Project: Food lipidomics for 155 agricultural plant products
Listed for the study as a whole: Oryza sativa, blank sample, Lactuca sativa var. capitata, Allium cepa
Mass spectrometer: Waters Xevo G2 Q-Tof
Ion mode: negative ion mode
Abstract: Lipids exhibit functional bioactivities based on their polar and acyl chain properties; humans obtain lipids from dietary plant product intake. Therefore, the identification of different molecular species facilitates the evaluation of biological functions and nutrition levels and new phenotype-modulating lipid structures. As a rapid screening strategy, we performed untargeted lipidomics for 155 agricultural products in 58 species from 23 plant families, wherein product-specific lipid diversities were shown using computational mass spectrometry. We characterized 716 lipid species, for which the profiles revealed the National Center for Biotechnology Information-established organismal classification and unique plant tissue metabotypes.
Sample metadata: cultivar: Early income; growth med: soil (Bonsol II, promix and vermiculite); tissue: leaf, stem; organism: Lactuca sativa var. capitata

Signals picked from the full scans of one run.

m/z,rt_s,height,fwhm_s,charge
864.652,325,5.1e2,4,-
735.562,325,4.6e2,4,-
716.594,325,4.4e2,2,-
991.517,325,3.0e2,3,-
187.941,325,2.8e2,4,-
637.597,326,6.9e2,4,-
801.604,326,5.7e2,3,-
756.619,326,4.9e2,2,-
804.579,326,4.0e2,6,-
806.614,326,3.5e2,3,-
142.880,326,2.1e2,4,-
795.602,326,5.0e2,8,-
974.714,326,4.7e2,4,-
694.453,326,2.9e2,8,-
726.611,326,6.2e2,3,-
721.624,326,4.7e2,4,-
698.575,326,2.9e2,5,-
669.454,327,5.6e2,9,-
231.932,327,2.0e2,4,-
868.621,327,6.3e2,4,-
843.589,327,6.3e2,7,-
974.728,327,5.0e2,5,1
795.585,327,5.4e2,4,1
877.638,327,3.6e2,5,-
739.625,328,2.4e2,6,1
109.042,328,6.4e2,3,-
826.560,328,4.9e2,9,-
160.845,328,2.1e2,3,-
106.039,328,1.8e2,3,-
884.629,328,3.3e2,4,1
800.550,328,2.0e2,2,-
1050.727,328,1.8e2,3,-
865.636,329,2.6e2,4,-
954.663,329,5.1e2,3,-
857.601,329,3.9e2,6,-
951.519,329,3.5e2,4,-
1000.558,329,2.5e2,3,-
828.578,329,1.8e2,3,-
109.039,330,6.6e2,19,-
783.587,330,3.4e2,5,-
955.654,330,2.4e2,3,-
844.596,330,2.2e2,5,-
1062.679,330,1.7e2,5,-
1071.735,330,6.7e2,5,-
995.569,330,4.7e2,5,-
920.689,330,3.8e2,6,-
871.616,330,2.0e2,3,-
694.471,330,1.8e2,8,-
1028.576,331,2.2e2,3,-
144.878,331,2.0e2,7,-
1082.420,331,1.8e2,5,-
1451.996,332,4.1e2,5,-
1454.012,332,2.6e2,3,-
1031.561,332,2.2e2,4,-
995.544,332,6.7e2,5,-
953.553,332,6.2e2,5,-
1060.720,332,4.1e2,6,-
1011.568,332,3.7e2,6,-
532.451,332,3.4e2,7,-
1013.564,332,1.9e2,6,-
980.540,333,4.8e2,3,-
870.609,333,4.6e2,7,-
1004.550,333,4.3e2,5,-
1021.545,333,2.9e2,4,-
963.540,333,1.9e2,3,-
960.553,333,1.6e2,5,-
1006.540,334,6.2e2,4,-
1007.531,334,3.0e2,5,-
1022.512,334,2.7e2,4,-
195.812,335,3.8e2,8,-
825.609,335,3.7e2,3,-
890.672,335,2.7e2,4,-
1005.709,335,2.4e2,4,-
967.537,335,2.4e2,4,-
993.537,335,2.1e2,3,-
1081.408,335,2.1e2,4,-
106.042,335,2.0e2,5,-
865.660,335,1.9e2,4,-
862.664,335,5.6e2,2,-
1020.553,335,3.0e2,6,-
1025.536,335,2.0e2,4,-
810.608,335,1.9e2,5,-
983.531,335,1.8e2,5,-
826.669,336,4.1e2,5,-
137.032,336,2.6e2,4,-
144.880,336,2.4e2,5,-
705.587,336,1.9e2,6,-
732.625,337,4.3e2,3,-
696.475,337,4.0e2,11,-
197.805,337,3.8e2,6,-
137.006,337,2.3e2,14,-
714.621,337,6.1e2,8,-
1047.728,337,3.4e2,4,-
899.653,337,2.0e2,4,1
1035.575,337,1.7e2,7,-
843.629,338,5.1e2,5,1
800.636,338,5.1e2,9,-
320.719,338,2.7e2,3,-
711.631,338,2.7e2,5,-
924.660,338,2.3e2,7,-
868.583,338,1.9e2,8,-
803.571,338,1.9e2,11,-
873.622,338,4.5e2,3,1
802.553,338,2.3e2,8,-
754.623,338,2.2e2,10,-
740.641,340,5.7e2,8,1
785.629,340,5.3e2,6,-
858.475,340,4.7e2,8,-
755.635,340,1.9e2,6,-
756.636,341,5.6e2,7,-
781.637,341,4.9e2,6,-
799.619,341,4.4e2,5,-
750.638,341,4.4e2,8,-
134.036,341,3.7e2,7,-
779.664,341,3.0e2,7,-
713.611,341,1.7e2,9,-
860.470,343,4.2e2,8,-
1480.226,343,3.9e2,7,-
840.594,343,2.6e2,9,-
843.577,343,2.0e2,6,-
109.042,344,6.1e2,10,-
844.637,344,2.7e2,7,-
1025.722,344,2.3e2,9,-
913.688,345,3.0e2,11,-
887.652,345,6.4e2,6,-
124.055,345,3.0e2,9,-
1051.748,346,6.9e2,3,-
884.654,346,4.9e2,7,-
826.643,346,4.2e2,2,-
1027.731,346,5.3e2,3,1
560.481,346,4.8e2,2,-
951.515,346,3.4e2,12,-
144.883,346,2.9e2,5,-
831.639,346,2.4e2,3,-
1116.747,346,2.0e2,2,-
1295.131,346,4.6e2,3,-
1141.736,346,3.4e2,2,-
910.681,346,2.6e2,6,-
601.485,346,2.4e2,5,-
1002.751,346,1.9e2,3,-
1067.700,347,1.6e2,5,-
888.644,347,2.7e2,3,-
984.706,347,2.6e2,2,-
1066.725,348,5.1e2,4,-
844.601,348,3.0e2,3,-
1112.745,348,2.5e2,2,-
322.711,348,2.2e2,2,-
872.654,348,6.7e2,4,-
814.620,348,4.0e2,3,-
969.676,348,3.3e2,3,-
912.654,348,3.1e2,2,-
152.043,348,1.6e2,2,-
106.040,348,3.7e2,4,-
485.279,348,3.3e2,5,-
694.445,348,2.8e2,3,-
872.626,349,6.2e2,4,-
1132.714,349,2.5e2,2,-
127.052,349,2.2e2,4,-
899.660,349,2.3e2,3,-
194.084,349,1.9e2,1,-
1092.743,349,1.8e2,4,-
697.475,349,2.9e2,5,-
976.724,349,1.6e2,2,-
886.656,349,6.9e2,6,-
884.668,349,5.0e2,2,-
696.471,350,3.5e2,4,-
822.645,350,2.2e2,5,-
938.536,350,6.6e2,11,-
715.616,350,4.9e2,1,-
898.647,350,3.9e2,6,-
798.616,350,3.4e2,3,-
556.504,350,3.3e2,3,-
909.683,350,1.7e2,3,-
736.554,350,3.1e2,3,-
123.056,350,2.0e2,5,-
803.574,350,1.6e2,2,-
772.642,350,3.5e2,1,-
800.549,350,1.8e2,3,-
136.051,350,1.6e2,4,-
768.653,351,5.9e2,4,-
912.663,351,3.5e2,4,-
770.643,351,2.6e2,5,-
940.693,351,2.5e2,2,-
862.491,351,2.5e2,2,-
669.459,351,4.7e2,3,-
672.483,351,4.5e2,5,-
952.527,351,2.7e2,6,-
771.646,351,2.4e2,5,-
722.614,351,2.4e2,3,-
691.434,352,4.2e2,3,-
842.588,352,3.4e2,12,-
197.805,352,3.2e2,4,-
1071.719,352,1.7e2,4,-
735.543,352,5.4e2,6,-
952.742,352,3.7e2,3,-
868.608,352,1.7e2,6,-
721.614,353,7.0e2,5,-
847.616,353,5.5e2,5,-
939.539,353,5.2e2,4,-
322.713,353,4.3e2,4,-
770.656,353,3.8e2,7,-
808.623,353,2.6e2,4,-
844.619,353,1.6e2,3,-
124.051,353,1.6e2,5,-
897.685,354,4.8e2,8,-
763.603,354,6.8e2,5,-
724.649,354,6.4e2,5,1
758.639,354,5.3e2,9,-
848.637,354,3.6e2,3,-
736.644,354,3.3e2,7,-
754.652,354,3.2e2,5,-
736.540,354,2.5e2,11,-
144.884,354,2.1e2,7,-
793.607,354,1.9e2,6,-
755.635,354,1.8e2,7,-
749.648,355,6.9e2,6,-
180.842,355,6.0e2,6,-
759.633,355,2.3e2,6,-
842.600,355,2.3e2,7,-
802.553,356,2.3e2,13,-
674.489,356,2.2e2,7,-
900.666,357,6.6e2,10,1
897.675,357,5.5e2,11,-
935.620,357,3.7e2,4,-
898.692,357,3.4e2,6,-
1126.723,357,3.3e2,6,-
951.528,357,2.0e2,7,-
669.449,357,1.8e2,7,-
936.637,357,1.6e2,4,-
913.667,358,3.5e2,13,-
978.744,358,3.2e2,6,-
925.696,358,2.7e2,7,-
779.609,358,2.0e2,7,-
900.647,359,6.1e2,8,-
876.635,359,5.0e2,11,-
694.443,359,2.7e2,6,-
696.472,360,3.8e2,4,-
515.515,360,3.6e2,5,-
123.058,360,2.2e2,7,-
848.604,360,2.1e2,6,-
868.627,360,1.7e2,7,-
123.054,361,2.1e2,9,-
590.526,361,1.9e2,5,-
697.485,361,1.8e2,9,-
1078.737,361,1.8e2,4,-
1087.731,361,5.1e2,6,-
835.625,361,4.9e2,6,1
838.625,361,2.1e2,3,-
240.871,361,1.8e2,5,-
197.812,361,1.8e2,11,-
860.669,361,1.7e2,7,-
925.598,362,4.2e2,5,-
1087.758,362,3.5e2,6,1
898.679,362,2.5e2,6,-
899.666,363,5.1e2,3,-
901.714,363,1.6e2,5,-
924.604,363,3.3e2,3,-
517.464,363,3.2e2,3,-
559.474,363,1.9e2,2,-
1053.754,364,5.8e2,2,-
180.844,364,5.2e2,2,-
320.722,364,1.7e2,5,-
693.446,364,7.1e2,7,-
889.665,364,2.2e2,5,-
1075.753,365,5.1e2,3,-
1077.735,365,3.1e2,4,-
705.611,365,3.5e2,4,-
672.460,365,3.3e2,5,-
691.431,365,2.0e2,3,-
1057.742,365,2.0e2,8,-
811.621,365,1.8e2,7,-
514.508,366,2.2e2,5,-
1010.745,366,1.6e2,4,-
666.635,366,4.9e2,6,-
106.042,366,2.5e2,4,-
137.009,366,1.8e2,4,-
178.846,367,6.9e2,3,-
1081.765,367,4.0e2,4,-
750.671,367,2.9e2,5,-
1009.758,367,1.9e2,6,-
704.615,367,6.3e2,4,-
863.634,367,2.3e2,4,-
842.584,367,2.2e2,6,-
199.808,367,1.6e2,3,-
726.648,368,2.4e2,5,-
506.463,368,1.8e2,7,-
672.475,368,4.0e2,12,-
898.691,369,4.1e2,8,-
873.673,369,5.8e2,3,-
505.462,369,3.0e2,8,-
142.882,369,2.9e2,2,-
852.642,369,2.5e2,5,-
695.469,370,6.5e2,11,-
793.678,370,5.7e2,4,-
794.673,370,4.8e2,4,-
792.696,370,4.4e2,3,-
798.662,370,2.6e2,5,-
714.612,371,3.3e2,3,-
725.639,371,2.9e2,5,-
782.657,371,2.1e2,5,-
903.696,371,2.1e2,7,-
809.630,371,2.0e2,3,-
694.459,371,3.4e2,3,-
741.624,371,2.9e2,4,-
888.677,371,2.6e2,2,-
1127.730,372,5.5e2,3,-
1032.775,372,4.5e2,5,-
991.735,372,3.7e2,2,-
1223.856,372,3.2e2,6,1
144.881,372,3.1e2,8,-
748.651,372,3.1e2,6,-
901.705,372,2.4e2,4,-
148.050,372,1.6e2,7,-
109.043,372,5.6e2,6,-
1223.831,372,4.5e2,7,-
870.626,372,4.1e2,5,-
761.583,373,5.2e2,5,-
1097.748,373,2.7e2,4,-
1128.721,374,5.0e2,4,-
991.752,374,3.2e2,3,1
951.505,374,3.1e2,5,-
673.489,374,2.3e2,4,-
961.740,374,2.1e2,3,-
904.653,374,1.7e2,5,-
696.468,375,4.7e2,4,-
934.719,375,2.3e2,5,-
1033.783,375,1.8e2,2,-
672.472,375,5.9e2,6,-
180.841,375,5.9e2,3,-
912.677,375,4.8e2,6,-
928.671,375,2.7e2,5,-
850.631,375,2.4e2,2,-
1153.749,375,2.3e2,2,-
898.711,375,3.8e2,2,-
929.706,375,2.0e2,5,-
869.574,376,5.9e2,3,-
937.535,376,5.6e2,11,-
894.664,376,3.1e2,2,1
945.739,376,3.0e2,5,-
601.523,376,3.1e2,4,-
764.614,377,5.8e2,2,-
1114.748,377,3.2e2,2,-
861.683,377,3.2e2,2,-
320.718,377,2.3e2,2,-
127.049,377,2.1e2,2,-
900.700,377,1.9e2,2,-
1092.769,377,6.8e2,2,-
903.672,377,5.6e2,3,1
938.535,377,3.9e2,4,-
873.679,377,1.6e2,2,-
840.650,378,6.6e2,5,-
197.811,378,4.0e2,4,-
195.816,378,3.4e2,2,-
453.459,378,3.1e2,2,-
872.587,378,2.0e2,3,-
121.039,378,1.7e2,5,-
827.623,378,1.7e2,2,-
906.678,378,2.2e2,2,-
826.637,378,2.7e2,3,-
696.479,378,5.4e2,1,-
841.647,378,4.5e2,5,-
694.448,378,2.8e2,10,-
1092.740,378,2.1e2,1,-
1031.763,379,3.6e2,3,-
843.612,379,3.4e2,2,-
769.424,379,2.4e2,4,-
938.553,379,3.7e2,6,-
182.836,379,2.9e2,2,-
694.643,379,2.4e2,3,1
826.558,379,1.6e2,2,-
197.806,379,4.3e2,2,-
871.574,379,2.5e2,2,-
697.483,379,4.0e2,3,-
180.841,379,4.0e2,3,-
916.686,379,2.3e2,3,-
127.053,380,2.4e2,5,-
1047.743,380,2.4e2,4,-
966.652,380,1.9e2,4,-
928.691,380,1.6e2,3,-
793.440,380,2.9e2,5,-
1109.706,380,2.0e2,2,-
144.882,380,3.9e2,4,-
939.543,380,3.6e2,2,-
670.455,380,3.0e2,5,-
726.567,380,2.3e2,1,-
843.591,380,2.0e2,4,-
862.659,380,1.9e2,3,-
905.646,380,1.6e2,2,-
871.643,380,4.6e2,3,-
829.657,380,4.5e2,2,-
124.055,380,2.3e2,2,-
696.465,381,4.0e2,2,-
758.682,381,4.0e2,2,-
828.648,381,3.8e2,4,-
774.660,381,3.4e2,3,-
142.881,381,2.8e2,2,-
322.715,381,2.5e2,3,-
1441.924,381,2.4e2,2,-
195.812,381,2.4e2,2,-
672.464,381,3.7e2,2,-
